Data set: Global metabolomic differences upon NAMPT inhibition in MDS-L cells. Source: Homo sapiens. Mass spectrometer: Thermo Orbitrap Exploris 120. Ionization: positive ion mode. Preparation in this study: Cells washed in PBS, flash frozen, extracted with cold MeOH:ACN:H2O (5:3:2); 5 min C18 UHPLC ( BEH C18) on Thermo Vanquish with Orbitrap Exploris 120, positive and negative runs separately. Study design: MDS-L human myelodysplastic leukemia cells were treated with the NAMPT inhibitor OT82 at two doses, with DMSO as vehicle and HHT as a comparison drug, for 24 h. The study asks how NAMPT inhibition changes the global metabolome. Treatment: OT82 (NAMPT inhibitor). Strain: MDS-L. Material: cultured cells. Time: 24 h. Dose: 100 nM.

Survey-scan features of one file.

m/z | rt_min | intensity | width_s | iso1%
344.797 | 0.71 | 1.1e5 | 6 | -
496.721 | 0.71 | 9.6e4 | 6 | -
716.624 | 0.71 | 9.4e4 | 2 | -
612.638 | 0.71 | 8.5e4 | 2 | -
602.656 | 0.71 | 7.9e4 | 4 | -
171.149 | 0.72 | 2.4e5 | 67 | -
636.635 | 0.72 | 1.2e5 | 7 | -
592.653 | 0.72 | 1.0e5 | 3 | -
694.594 | 0.72 | 9.4e4 | 5 | -
185.115 | 0.72 | 7.5e4 | 5 | -
276.789 | 0.72 | 6.5e4 | 5 | -
740.602 | 0.72 | 6.3e4 | 2 | -
494.742 | 0.72 | 1.9e5 | 6 | -
102.055 | 0.72 | 1.6e5 | 67 | -
196.878 | 0.72 | 7.6e4 | 4 | -
448.715 | 0.72 | 6.8e4 | 1 | -
808.514 | 0.72 | 5.9e4 | 5 | -
175.090 | 0.73 | 9.7e4 | 65 | -
750.555 | 0.73 | 7.8e4 | 4 | -
536.692 | 0.73 | 7.1e4 | 2 | -
444.720 | 0.73 | 6.4e4 | 4 | -
882.399 | 0.73 | 5.2e4 | 4 | -
100.040 | 0.73 | 5.1e4 | 63 | -
846.487 | 0.73 | 4.8e4 | 2 | -
640.625 | 0.73 | 4.5e4 | 1 | -
255.232 | 0.73 | 4.5e4 | 1 | -
720.490 | 0.73 | 1.2e5 | 4 | -
550.656 | 0.73 | 6.1e4 | 4 | -
320.771 | 0.74 | 1.2e5 | 4 | -
712.582 | 0.74 | 9.4e4 | 4 | -
744.517 | 0.74 | 5.8e4 | 3 | -
696.544 | 0.74 | 5.5e4 | 4 | -
594.603 | 0.74 | 4.1e4 | 3 | -
620.547 | 0.74 | 1.5e5 | 5 | -
860.416 | 0.74 | 8.5e4 | 2 | -
840.402 | 0.74 | 8.0e4 | 4 | -
788.434 | 0.74 | 7.6e4 | 4 | -
730.553 | 0.74 | 6.7e4 | 5 | -
896.362 | 0.74 | 6.4e4 | 2 | -
452.710 | 0.74 | 5.8e4 | 4 | -
902.449 | 0.74 | 5.8e4 | 4 | -
554.648 | 0.74 | 5.8e4 | 3 | -
580.560 | 0.74 | 5.4e4 | 3 | -
618.550 | 0.74 | 5.3e4 | 2 | -
666.526 | 0.75 | 3.7e5 | 4 | -
654.623 | 0.75 | 1.6e5 | 8 | -
682.500 | 0.75 | 1.4e5 | 4 | -
786.437 | 0.75 | 1.3e5 | 4 | -
866.426 | 0.75 | 1.3e5 | 4 | -
764.485 | 0.75 | 9.3e4 | 5 | -
738.461 | 0.75 | 7.4e4 | 3 | -
644.574 | 0.75 | 6.5e4 | 4 | -
858.420 | 0.75 | 6.5e4 | 4 | -
902.354 | 0.75 | 6.2e4 | 2 | -
612.608 | 0.75 | 5.3e4 | 3 | -
848.484 | 0.75 | 5.1e4 | 3 | -
742.455 | 0.75 | 4.9e4 | 4 | -
726.481 | 0.75 | 1.5e5 | 4 | -
740.459 | 0.75 | 1.1e5 | 3 | -
848.437 | 0.75 | 1.1e5 | 4 | -
796.420 | 0.75 | 1.0e5 | 4 | -
510.621 | 0.75 | 9.7e4 | 5 | -
684.497 | 0.75 | 9.5e4 | 4 | -
784.487 | 0.75 | 9.4e4 | 4 | -
800.414 | 0.75 | 8.8e4 | 4 | -
660.535 | 0.75 | 7.8e4 | 4 | -
766.482 | 0.75 | 7.6e4 | 4 | -
900.357 | 0.75 | 7.5e4 | 2 | -
560.591 | 0.75 | 6.1e4 | 4 | -
185.077 | 0.75 | 5.9e4 | 1 | -
898.360 | 0.75 | 5.8e4 | 3 | -
113.071 | 0.75 | 5.5e4 | 6 | -
922.387 | 0.75 | 5.5e4 | 4 | -
928.426 | 0.75 | 5.1e4 | 3 | -
958.316 | 0.75 | 4.9e4 | 1 | -
870.419 | 0.75 | 4.5e4 | 2 | -
798.417 | 0.75 | 1.2e5 | 4 | -
864.430 | 0.75 | 1.2e5 | 4 | -
568.579 | 0.75 | 9.6e4 | 4 | -
554.602 | 0.75 | 8.5e4 | 5 | -
496.644 | 0.75 | 8.2e4 | 5 | -
404.686 | 0.75 | 7.0e4 | 4 | -
464.642 | 0.75 | 5.7e4 | 3 | -
802.411 | 0.75 | 5.3e4 | 3 | -
908.441 | 0.75 | 4.8e4 | 4 | -
380.804 | 0.75 | 3.7e4 | 3 | -
778.448 | 0.76 | 1.1e5 | 4 | -
678.505 | 0.76 | 1.0e5 | 2 | -
810.511 | 0.76 | 9.6e4 | 4 | -
752.505 | 0.76 | 8.8e4 | 4 | -
202.856 | 0.76 | 8.7e4 | 5 | -
462.712 | 0.76 | 7.5e4 | 5 | -
216.833 | 0.76 | 7.4e4 | 3 | -
438.685 | 0.76 | 7.0e4 | 4 | -
926.381 | 0.76 | 6.4e4 | 3 | -
496.688 | 0.76 | 6.2e4 | 3 | -
552.653 | 0.76 | 6.2e4 | 4 | -
842.398 | 0.76 | 5.7e4 | 2 | -
838.404 | 0.76 | 5.7e4 | 2 | -
608.615 | 0.76 | 5.5e4 | 4 | -
